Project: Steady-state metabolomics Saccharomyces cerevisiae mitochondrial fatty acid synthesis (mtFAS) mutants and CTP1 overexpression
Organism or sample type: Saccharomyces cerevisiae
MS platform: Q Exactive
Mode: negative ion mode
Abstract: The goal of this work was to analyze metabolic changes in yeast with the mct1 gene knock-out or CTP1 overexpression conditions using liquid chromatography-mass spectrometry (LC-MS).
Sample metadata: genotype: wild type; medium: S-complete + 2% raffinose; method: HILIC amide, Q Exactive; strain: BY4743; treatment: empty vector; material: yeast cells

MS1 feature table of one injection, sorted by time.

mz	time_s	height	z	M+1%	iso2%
118.055	627	2.5e6	1	7	23
145.062	628	6.9e6	-	-	-
237.956	628	4.6e6	-	-	-
117.020	628	1.1e7	1	6	-
447.173	628	1.9e6	-	-	-
98.025	628	1.7e6	-	-	-
362.121	629	1.6e6	-	-	-
239.953	629	1.5e6	-	-	-
455.197	629	2.8e6	-	-	-
243.083	629	1.6e6	1	22	-
127.052	630	1.8e6	-	-	-
359.075	630	1.5e6	-	-	-
106.041	631	3.9e6	-	-	-
495.183	631	8.8e6	-	-	-
176.057	632	2.8e6	-	-	-
280.008	632	7.2e6	-	-	-
472.149	633	5.6e6	1	23	5
496.187	633	2.0e6	-	-	-
78.959	633	5.4e6	-	-	-
282.004	633	2.8e6	-	-	-
115.040	633	2.0e6	-	-	-
258.182	633	7.3e6	-	-	-
190.072	633	3.7e6	-	-	-
73.029	633	3.4e6	-	-	-
243.062	633	2.8e6	-	-	-
158.046	633	1.7e6	-	-	-
114.056	634	2.9e6	-	-	-
116.921	634	1.8e6	-	-	-
90.934	634	1.7e6	-	-	-
225.099	634	1.5e6	-	-	-
201.088	634	1.5e6	-	-	-
204.977	635	8.3e6	-	-	-
75.028	635	6.0e6	-	-	-
106.041	635	4.0e6	-	-	-
281.006	635	3.2e6	-	-	-
205.974	635	1.5e6	-	-	-
439.220	635	1.4e6	-	-	-
116.929	635	1.1e7	-	-	-
134.048	635	2.7e6	-	-	-
155.047	635	2.1e6	-	-	-
